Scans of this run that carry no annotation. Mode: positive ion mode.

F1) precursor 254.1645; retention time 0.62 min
- Intense, >50%: 195.1133
- Moderate, 15-50%: 167.1171	196.1155
- Faint, <15%: 98.0588	125.0704	154.0708	166.1334	168.1187	194.1280	197.1172

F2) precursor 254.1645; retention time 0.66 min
- Intense, >50%: 195.1128
- Moderate, 15-50%: 125.0719	167.1178
- Faint, <15%: 122.0936	154.0791	168.1287	194.1273	196.1149	197.1221	254.1630

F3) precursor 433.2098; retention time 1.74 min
- Intense, >50%: 188.0705
- Moderate, 15-50%: 146.0601
- Faint, <15%: 70.0654	144.0832	147.0641	170.0619	189.0712	203.0986	205.1017	217.1211	245.0195	253.0562	305.0900	426.1336

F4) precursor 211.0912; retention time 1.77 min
- Intense, >50%: 211.0873
- Moderate, 15-50%: 168.0679	169.0751	183.0897	196.0614	197.0726
- Faint, <15%: 70.0653	120.9805	138.0618	166.0278	171.1422	177.0544	184.0947	198.0754

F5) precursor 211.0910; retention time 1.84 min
- Intense, >50%: 168.0666	211.0872
- Moderate, 15-50%: 183.0924	196.0638	197.0703
- Faint, <15%: 93.0623	140.0460	144.0571	169.0762	170.0682	179.0360	181.0716	182.0832	194.0769

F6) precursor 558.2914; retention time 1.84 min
- Intense, >50%: 226.1190	358.1691
- Moderate, 15-50%: 173.1241	197.1050	198.1219	203.0987	227.0906	243.1072	261.1197	341.1478	359.1863
- Faint, <15%: 97.0266	254.1115	262.1238

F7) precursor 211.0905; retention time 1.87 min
- Intense, >50%: 168.0671	211.0871
- Moderate, 15-50%: 183.0938	196.0613	197.0705
- Faint, <15%: 70.0627	71.0613	84.9584	134.0843	169.0709	180.0545	181.0798	182.0799	184.0987

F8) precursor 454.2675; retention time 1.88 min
- Intense, >50%: 180.0785	215.1417
- Moderate, 15-50%: 185.1604
- Faint, <15%: 112.0452	166.1021	183.0847	216.0508	227.1399	230.1179	236.1029	240.1293	292.1271	337.1890	374.1899

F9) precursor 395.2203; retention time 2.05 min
- Intense, >50%: 110.0714	155.0911	266.1254
- Moderate, 15-50%: 70.0632	197.1283	217.1177	221.0999	249.0998
- Faint, <15%: 176.0821	181.0959	209.0906	235.1171	276.1688	363.1810

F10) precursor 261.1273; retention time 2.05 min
- Intense, >50%: 107.0484	154.0719
- Moderate, 15-50%: 70.0601	129.1039	136.0764	188.1027
- Faint, <15%: 77.0554	82.0635	84.0630	98.0555	103.0506	112.0788	155.0780	208.0848

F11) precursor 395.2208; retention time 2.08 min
- Intense, >50%: 110.0706	266.1282
- Moderate, 15-50%: 155.0924	217.1169	249.0959	267.1282
- Faint, <15%: 70.0614	199.1033	209.0969	220.1167	261.1219	276.1718	315.1703	328.1335

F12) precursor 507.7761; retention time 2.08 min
- Intense, >50%: 217.1177	314.1701
- Moderate, 15-50%: 110.0714	181.0925	191.0811	208.1051	237.1209	246.1201	266.1302	345.1663	363.1721	446.2204	474.2012	491.2336

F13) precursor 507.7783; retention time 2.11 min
- Intense, >50%: 217.1192	314.1714
- Moderate, 15-50%: 110.0699	155.0905	191.0818	218.1236	235.1175	237.1176	266.1255	345.1683	346.1537	363.1776	474.2086	491.2317

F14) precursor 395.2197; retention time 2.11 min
- Intense, >50%: 110.0717	155.0914	249.0962	266.1248
- Moderate, 15-50%: 70.0620	120.0782	217.1150	221.0978	245.1149	328.1462	345.1607	363.1717
- Faint, <15%: 165.1016	204.0957

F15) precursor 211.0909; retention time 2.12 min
- Intense, >50%: 197.0698	211.0876
- Moderate, 15-50%: 168.0675	183.0909	196.0641
- Faint, <15%: 110.0704	152.0530	154.0604	169.0746	170.0771	179.0574	181.0809	184.0935	198.0733

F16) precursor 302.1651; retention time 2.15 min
- Intense, >50%: 136.0755	169.1329	197.1283	233.1298
- Moderate, 15-50%: 70.0637	72.0783	98.0578	130.0468	147.0738	227.1062	244.1272
- Faint, <15%: 159.0941	228.1055	261.1274

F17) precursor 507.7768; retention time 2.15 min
- Intense, >50%: 213.1259	217.1198	314.1677
- Moderate, 15-50%: 191.0802	209.0885	215.1410	244.1302	263.1361	265.1109	266.1254	345.1630	363.1763	473.2296	474.2103

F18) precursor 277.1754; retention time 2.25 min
- Intense, >50%: 70.0645	169.1326	183.1501	211.1437
- Moderate, 15-50%: 84.0444	86.0950	130.0490	147.0752	194.1278	227.1019	244.1284	264.2036
- Faint, <15%: 115.0880	184.1512

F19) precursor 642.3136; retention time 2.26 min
- Intense, >50%: 229.1498	244.1301
- Moderate, 15-50%: 185.1627	211.1418	212.1029	226.1227	229.2579	310.1319	327.1594	355.1660	384.1553	472.2317	473.2400	568.2191

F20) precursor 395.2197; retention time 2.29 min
- Intense, >50%: 110.0700	155.0932	266.1236
- Moderate, 15-50%: 217.1172	229.1557	249.0986	267.1271	339.2016
- Faint, <15%: 70.0665	199.1059	221.1034	236.1224	300.1340	363.1708

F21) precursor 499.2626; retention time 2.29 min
- Intense, >50%: 217.1175	314.1696	346.1516	474.2063
- Moderate, 15-50%: 70.0640	110.0722	155.0858	181.0968	191.0817	195.1079	229.1531	266.1229	284.1363	363.1787

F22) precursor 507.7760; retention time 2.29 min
- Intense, >50%: 217.1203
- Moderate, 15-50%: 155.0914	208.1100	211.1420	237.1127	266.1201	312.1917	314.1710	346.1498	363.1807	446.2178	473.2293	474.2035	491.2416

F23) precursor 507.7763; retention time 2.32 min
- Intense, >50%: 217.1195
- Moderate, 15-50%: 110.0717	191.0808	229.1538	237.1153	244.1649	266.1217	314.1692	327.1543	363.1733	474.2152
- Faint, <15%: 183.1488	218.1169	346.1489

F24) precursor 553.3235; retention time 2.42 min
- Intense, >50%: 229.1561	230.1162
- Moderate, 15-50%: 183.1495	211.1442	212.1039	213.0930	309.1471	325.1911
- Faint, <15%: 70.0654	184.1095	231.1128	239.1363	244.1349	440.2478

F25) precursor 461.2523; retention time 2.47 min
- Intense, >50%: 263.1382	360.1911
- Moderate, 15-50%: 169.1318	197.1262	229.1516	264.1362	361.1943
- Faint, <15%: 70.0630	167.1173	195.1078	198.1297	205.0879	217.1277	348.1929

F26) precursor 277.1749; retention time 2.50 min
- Intense, >50%: 70.0628	86.0946	167.0811	195.0763	212.1047
- Moderate, 15-50%: 125.0678	150.0553	183.1483	184.1107	211.1470	220.1475	229.1540	263.1397
- Faint, <15%: 267.1306

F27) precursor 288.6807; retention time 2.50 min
- Intense, >50%: 110.0711	223.1557
- Moderate, 15-50%: 86.0961	178.1351	251.1517
- Faint, <15%: 111.0824	167.0840	172.1113	179.1340	206.1262	214.1138	224.1582	229.1544	252.0981

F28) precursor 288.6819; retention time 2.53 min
- Intense, >50%: 110.0702	223.1554
- Moderate, 15-50%: 70.0660	178.1331	251.1518
- Faint, <15%: 86.0960	93.0440	95.0588	116.0715	155.0892	162.0525	193.1310	206.1323	224.1590

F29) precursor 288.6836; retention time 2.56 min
- Intense, >50%: 110.0718	178.1339	223.1568
- Moderate, 15-50%: 116.0712	251.1511
- Faint, <15%: 70.0646	83.0567	93.0443	95.0597	111.0722	179.1350	206.1300	224.1610	252.1575

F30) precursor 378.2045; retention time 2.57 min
- Intense, >50%: 167.0820	212.1065	229.1522
- Moderate, 15-50%: 70.0614	115.0882	157.0615	175.0719	183.1517	184.1108	195.0732	239.1405	263.1386	309.1478
- Faint, <15%: 230.1602

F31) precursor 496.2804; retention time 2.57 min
- Intense, >50%: 183.1499	266.1112	351.2020
- Moderate, 15-50%: 70.0655	169.1326	230.1130	352.2019
- Faint, <15%: 127.0875	155.0860	212.1078	215.1410	263.1323	267.1072	373.1795

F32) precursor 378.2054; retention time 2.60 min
- Intense, >50%: 86.0927	157.0621	167.0795	184.1091	212.1036	229.1555
- Moderate, 15-50%: 70.0640	110.0704	120.0798	195.0802	201.1224	239.1471	300.1186	309.1462

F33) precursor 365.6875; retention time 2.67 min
- Intense, >50%: 167.0809	244.1667
- Moderate, 15-50%: 120.0804	147.1138	217.1337	218.1430	226.1542
- Faint, <15%: 70.0653	84.0794	129.1051	130.0847	168.0903	195.0732	227.1206

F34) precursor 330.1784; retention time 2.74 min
- Intense, >50%: 169.0980	217.1314	298.1535
- Moderate, 15-50%: 70.0623	84.0455	120.0795	137.0751	141.1016	183.1134	199.1066	270.1618	299.1595
- Faint, <15%: 155.1178	245.1274

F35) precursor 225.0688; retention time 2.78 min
- Intense, >50%: 179.0590
- Moderate, 15-50%: 180.0635	197.0751	207.0555	225.0693
- Faint, <15%: 130.0411	143.0570	152.0530	181.0721	196.0984	198.0670	205.1349	208.0648	212.0575

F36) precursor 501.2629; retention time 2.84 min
- Intense, >50%: 230.1146
- Moderate, 15-50%: 136.0745	155.0811	183.1512	213.0872	233.1242	245.1262	261.1298	337.2226
- Faint, <15%: 127.0885	204.1382	217.1380	231.1173	252.1351

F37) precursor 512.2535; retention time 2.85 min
- Intense, >50%: 136.0744	217.1339	261.1223
- Moderate, 15-50%: 119.0458	127.0854	229.1523	230.1082	231.1152	233.1277	310.1593	357.1804	359.2033	373.2190	502.2705

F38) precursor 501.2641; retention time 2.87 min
- Intense, >50%: 230.1145
- Moderate, 15-50%: 120.0791	155.0810	183.1495	213.0841	229.1008	233.1268	245.1291	261.1273	337.2234	365.2139
- Faint, <15%: 231.1197	240.1744	252.1324

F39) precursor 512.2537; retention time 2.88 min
- Intense, >50%: 217.1288
- Moderate, 15-50%: 70.0655	98.0593	136.0760	155.0748	184.1472	229.1522	230.1386	233.1295	245.1307	261.1280	284.1349	359.2055	387.1984

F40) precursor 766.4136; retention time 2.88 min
- Intense, >50%: 229.1550
- Moderate, 15-50%: 155.0813
- Faint, <15%: 127.0851	183.1509	217.1324	240.1758	252.1362	261.1223	302.1501	337.2192	365.2157	376.2238	530.2972	594.3259

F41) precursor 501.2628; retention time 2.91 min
- Intense, >50%: 230.1133
- Moderate, 15-50%: 136.0757	155.0784	183.1484	204.1380	213.0857	217.1329	233.1313	245.1335	252.1363	261.1223	337.2218
- Faint, <15%: 229.1031	231.1150

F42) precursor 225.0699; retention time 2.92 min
- Intense, >50%: 179.0606
- Moderate, 15-50%: 152.0461	180.0644	207.0545
- Faint, <15%: 140.1368	153.0484	154.1680	169.0768	170.0518	178.0354	181.0719	197.0734	208.0591	225.0683

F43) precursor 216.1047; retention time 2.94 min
- Intense, >50%: 183.0661	198.0908
- Moderate, 15-50%: 130.0628	146.0599	155.0620	158.0608	159.0688	162.0555	170.0642	171.0695	172.0720	184.0732	199.0937	216.1052

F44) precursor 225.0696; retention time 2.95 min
- Intense, >50%: 179.0599
- Moderate, 15-50%: 180.0609	207.0572
- Faint, <15%: 94.0612	136.0770	152.0501	153.0507	154.1585	170.0587	181.0716	197.0758	206.0700	208.0572	212.0517

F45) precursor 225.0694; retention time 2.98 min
- Intense, >50%: 179.0603
- Moderate, 15-50%: 180.0652	207.0529
- Faint, <15%: 152.0452	170.0517	181.0783	182.0824	184.0622	196.0802	197.0699	208.0551

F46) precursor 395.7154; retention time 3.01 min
- Intense, >50%: 120.0785	136.0757	217.1314	229.1530	233.1306	245.1287	261.1243
- Moderate, 15-50%: 70.0631	86.0968	137.0767	155.0805	218.1318	246.1305	262.1223

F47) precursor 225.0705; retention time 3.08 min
- Intense, >50%: 179.0602
- Moderate, 15-50%: 180.0638	207.0558
- Faint, <15%: 97.9645	152.0466	156.0717	170.0550	171.0474	181.0784	197.0674	208.0543	225.0690

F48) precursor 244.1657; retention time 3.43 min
- Intense, >50%: 159.0668	172.0792
- Moderate, 15-50%: 77.0386	110.0770	153.0605	158.0556	160.0706	162.0524	175.0588	176.0723	181.0291	185.0772	197.0855	242.1546

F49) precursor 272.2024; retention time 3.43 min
- Intense, >50%: 272.1991
- Moderate, 15-50%: 159.0673	184.0727	185.0822	270.1840
- Faint, <15%: 120.0431	158.0560	160.0787	168.0794	172.0759	173.0826	186.0877	198.0938	202.1060

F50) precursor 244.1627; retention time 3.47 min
- Intense, >50%: 159.0671
- Moderate, 15-50%: 158.0611	175.0569	185.0825	188.0727
- Faint, <15%: 116.0476	130.0630	160.0753	171.0663	172.0666	198.0909	199.0551	210.1166	212.0948

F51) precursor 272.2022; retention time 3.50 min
- Intense, >50%: 159.0681	272.2007
- Moderate, 15-50%: 168.0794	172.0771	184.0750	270.1831
- Faint, <15%: 162.0606	173.0790	174.0482	175.0672	176.0681	185.0817	186.0821	188.0686

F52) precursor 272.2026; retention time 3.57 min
- Intense, >50%: 272.2011
- Moderate, 15-50%: 159.0688	172.0760	184.0751	270.1860
- Faint, <15%: 160.0709	168.0795	173.0765	175.0633	176.0639	185.0803	186.0913	200.0941	212.1173

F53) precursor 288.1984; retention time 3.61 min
- Intense, >50%: 288.1946
- Moderate, 15-50%: 159.0686	172.0717	175.0625	186.0884	198.0889	270.1843	286.1769
- Faint, <15%: 162.0524	184.0698	187.0559	212.1037	268.1736	271.1958

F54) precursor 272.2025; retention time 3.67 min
- Intense, >50%: 159.0667	272.1996
- Moderate, 15-50%: 172.0758	175.0585	184.0759	185.0834	186.0895	270.1826
- Faint, <15%: 160.0690	168.0792	173.0778	179.0603	198.0895	199.0951

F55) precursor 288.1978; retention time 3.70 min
- Intense, >50%: 288.1957
- Moderate, 15-50%: 159.0673	175.0617	184.0747	186.0811	270.1832	271.1874	286.1790
- Faint, <15%: 145.0535	158.0562	172.0783	185.0795	198.0958	202.0942

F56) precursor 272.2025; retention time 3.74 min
- Intense, >50%: 159.0679	272.2009
- Moderate, 15-50%: 172.0758	184.0760	185.0846	224.0582	270.1854
- Faint, <15%: 160.0678	173.0866	179.0577	186.0872	206.0449	207.0557	225.0689

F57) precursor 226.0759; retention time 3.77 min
- Intense, >50%: 179.0595	180.0669
- Moderate, 15-50%: 181.0712
- Faint, <15%: 152.0459	153.0579	183.0576	184.0639	207.0525	212.0588

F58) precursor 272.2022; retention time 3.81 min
- Intense, >50%: 270.1865	272.2018
- Moderate, 15-50%: 159.0699	172.0743	184.0761
- Faint, <15%: 145.0493	158.0633	160.0706	161.0816	173.0835	175.0665	185.0822	186.0877	198.0940

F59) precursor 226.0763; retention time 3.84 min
- Intense, >50%: 180.0676
- Moderate, 15-50%: 179.0599	181.0725	212.0569
- Faint, <15%: 184.0655	208.0636

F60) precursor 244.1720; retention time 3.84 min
- Intense, >50%: 244.1694
- Moderate, 15-50%: 159.0676	172.0756	184.0749
- Faint, <15%: 158.0610	160.0723	168.0815	173.0863	174.0603	175.0640	185.0816	186.0846	187.0670	242.1538

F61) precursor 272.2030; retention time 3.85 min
- Intense, >50%: 272.2010
- Moderate, 15-50%: 159.0681	172.0754	184.0769	185.0829	270.1846
- Faint, <15%: 146.0611	160.0687	162.0573	168.0814	173.0791	175.0601	186.0885	198.0897

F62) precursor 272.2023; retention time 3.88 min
- Intense, >50%: 272.2016
- Moderate, 15-50%: 159.0675	184.0753	270.1862
- Faint, <15%: 146.0584	158.0589	160.0690	168.0800	172.0752	173.0788	175.0650	185.0822	186.0891	198.0908

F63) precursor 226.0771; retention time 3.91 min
- Intense, >50%: 180.0690
- Moderate, 15-50%: 179.0608	181.0735
- Faint, <15%: 153.0551	212.0577

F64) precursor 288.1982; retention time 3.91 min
- Intense, >50%: 288.1948
- Moderate, 15-50%: 159.0672	175.0626	198.0877	286.1818
- Faint, <15%: 158.0572	160.0770	162.0550	176.0612	183.0674	184.0761	186.0626	202.0840	270.1854

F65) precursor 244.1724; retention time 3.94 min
- Intense, >50%: 244.1700
- Moderate, 15-50%: 159.0687	184.0730	242.1523
- Faint, <15%: 130.0661	146.0599	147.0669	160.0730	168.0827	172.0744	173.0851	175.0615	185.0827	186.0718

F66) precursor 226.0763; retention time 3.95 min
- Intense, >50%: 179.0587	180.0682
- Moderate, 15-50%: 181.0726
- Faint, <15%: 91.0503	128.0497	153.0547	157.0925	167.0725	171.0642	182.0742	184.0636	195.0194	208.0680	212.0572

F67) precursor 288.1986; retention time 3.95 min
- Intense, >50%: 288.1965
- Moderate, 15-50%: 159.0672	175.0623	286.1794
- Faint, <15%: 158.0665	160.0722	162.0544	172.0770	174.0742	176.0650	184.0743	186.0619	198.0875	270.1842

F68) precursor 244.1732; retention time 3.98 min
- Intense, >50%: 244.1712
- Moderate, 15-50%: 159.0683
- Faint, <15%: 130.0647	160.0719	172.0753	173.0820	184.0756	185.0795	186.0859	242.1544

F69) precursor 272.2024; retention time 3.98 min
- Intense, >50%: 272.2004
- Moderate, 15-50%: 159.0683	172.0770	184.0751	185.0827	270.1843
- Faint, <15%: 158.0587	160.0739	168.0847	173.0795	175.0628	186.0873	198.0919	199.0945

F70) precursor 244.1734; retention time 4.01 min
- Intense, >50%: 244.1695
- Moderate, 15-50%: 159.0673
- Faint, <15%: 130.0632	145.0457	158.0600	160.0707	172.0746	173.0770	175.0625	184.0765	186.0610	188.0683	214.9630

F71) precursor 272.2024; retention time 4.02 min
- Intense, >50%: 272.2007
- Moderate, 15-50%: 159.0674	172.0755	184.0750	185.0814	270.1846
- Faint, <15%: 158.0627	160.0684	168.0806	173.0813	175.0635	183.0671	186.0908	198.0882

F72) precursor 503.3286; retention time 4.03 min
- Intense, >50%: 244.1703	260.1650
- Moderate, 15-50%: 153.1246	270.0734
- Faint, <15%: 111.0822	159.0719	172.0775	245.1649	251.1130	258.2024	259.1764	261.1603	270.1782	487.0207

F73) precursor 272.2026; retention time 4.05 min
- Intense, >50%: 272.2010
- Moderate, 15-50%: 159.0678	172.0753	184.0754	185.0808	270.1833
- Faint, <15%: 158.0585	160.0717	168.0801	173.0829	175.0623	186.0893	198.0902	214.1229

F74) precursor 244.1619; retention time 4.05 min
- Intense, >50%: 159.0673	186.0531
- Moderate, 15-50%: 146.0586	158.0608	175.0654	188.0625
- Faint, <15%: 131.0679	160.0733	172.0796	174.0566	178.0654	184.1043	187.0591	242.1546

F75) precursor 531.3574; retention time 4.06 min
- Intense, >50%: 260.1655	270.1831	272.1991
- Moderate, 15-50%: 261.1650
- Faint, <15%: 158.0608	240.1847	256.1685	262.1667	271.1877	273.2060	273.3096	274.1737	332.1049	357.7775

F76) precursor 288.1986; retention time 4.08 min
- Intense, >50%: 288.1951
- Moderate, 15-50%: 159.0674	286.1801
- Faint, <15%: 146.0583	160.0741	162.0554	172.0770	175.0619	176.0697	184.0772	186.0822	188.0678	198.0931	199.0923

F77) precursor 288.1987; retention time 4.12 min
- Intense, >50%: 288.1953
- Moderate, 15-50%: 159.0685	175.0621	184.0759	286.1780
- Faint, <15%: 158.0595	160.0740	162.0574	172.0735	174.0530	188.0712	198.0884	199.0956	202.0853

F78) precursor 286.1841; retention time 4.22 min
- Intense, >50%: 159.0657	286.1805
- Moderate, 15-50%: 158.0592	162.0517	172.0744	175.0628	183.0650	184.0740	185.0815	186.0627	198.0899	240.1360
- Faint, <15%: 160.0716	188.0734

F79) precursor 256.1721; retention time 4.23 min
- Intense, >50%: 186.0549
- Moderate, 15-50%: 146.0598	159.0687	175.0631	184.0756	256.1734
- Faint, <15%: 160.0737	172.0716	174.0555	185.0811	188.0739	198.0922	200.0675	202.0875

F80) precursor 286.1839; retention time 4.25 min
- Intense, >50%: 286.1814
- Moderate, 15-50%: 158.0573	159.0676	160.0734	172.0739	175.0616	184.0755	185.0806	186.0619	188.0701	198.0907	212.1060
- Faint, <15%: 162.0565	183.0687

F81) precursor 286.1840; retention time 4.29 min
- Intense, >50%: 286.1811
- Moderate, 15-50%: 159.0667	162.0546	172.0748	175.0623	184.0755	198.0909
- Faint, <15%: 146.0580	158.0593	183.0681	185.0828	188.0686	200.0750	240.1359

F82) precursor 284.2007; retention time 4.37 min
- Intense, >50%: 159.0677	184.0749	198.0919
- Moderate, 15-50%: 158.0628	162.0548	172.0749	175.0634	183.0660	185.0832	186.0566	284.2003
- Faint, <15%: 174.0536	212.1068	226.1246

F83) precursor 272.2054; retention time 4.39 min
- Intense, >50%: 272.2028
- Moderate, 15-50%: 159.0688	172.0768	184.0764	185.0824	270.1868
- Faint, <15%: 158.0582	160.0732	168.0798	173.0813	175.0632	186.0894	198.0906

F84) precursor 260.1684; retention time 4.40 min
- Intense, >50%: 186.0548	260.1649
- Moderate, 15-50%: 175.0618	258.1482
- Faint, <15%: 146.0588	147.0661	174.0552	176.0673	187.0581	188.0690	189.0747	200.0718	202.0846

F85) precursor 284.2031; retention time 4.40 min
- Intense, >50%: 159.0677	184.0763	198.0900
- Moderate, 15-50%: 146.0585	158.0602	160.0752	162.0546	172.0760	175.0611	183.0691	185.0813	186.0563	199.0949	284.2016

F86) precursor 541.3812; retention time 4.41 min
- Intense, >50%: 270.1867	272.2000
- Faint, <15%: 185.0798	271.1873	273.2015	286.1826

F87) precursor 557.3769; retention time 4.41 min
- Intense, >50%: 270.1859	272.2003	286.1813	288.1953
- Moderate, 15-50%: 287.1823
- Faint, <15%: 159.0658	172.0762	185.0822	271.1836	273.1985	284.2000	285.2068	289.2002	360.1807

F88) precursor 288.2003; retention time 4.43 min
- Intense, >50%: 288.1984
- Moderate, 15-50%: 159.0681	186.0884	286.1811
- Faint, <15%: 158.0602	160.0735	162.0558	172.0745	175.0633	184.0748	185.0804	188.0712	198.0927	199.0979

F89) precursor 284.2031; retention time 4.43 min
- Intense, >50%: 159.0681	184.0746	198.0921
- Moderate, 15-50%: 146.0586	158.0603	172.0752	175.0628	183.0683	185.0821	186.0582	199.0968	212.1061	226.1223	284.2011

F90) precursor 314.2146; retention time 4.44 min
- Intense, >50%: 159.0682	172.0710	175.0578	198.0936	296.2010
- Moderate, 15-50%: 160.0704	162.0603	184.0737	189.0749	200.0746	223.0486	252.1443	287.1150	312.1904

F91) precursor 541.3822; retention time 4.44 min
- Intense, >50%: 270.1866	272.2002
- Moderate, 15-50%: 271.1901
- Faint, <15%: 273.2046

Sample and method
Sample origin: Pseudomonas aeruginosa
Instrument: microTOF LC
Extract: ethyl acetate/methanol
Strain: PA14
Genotype: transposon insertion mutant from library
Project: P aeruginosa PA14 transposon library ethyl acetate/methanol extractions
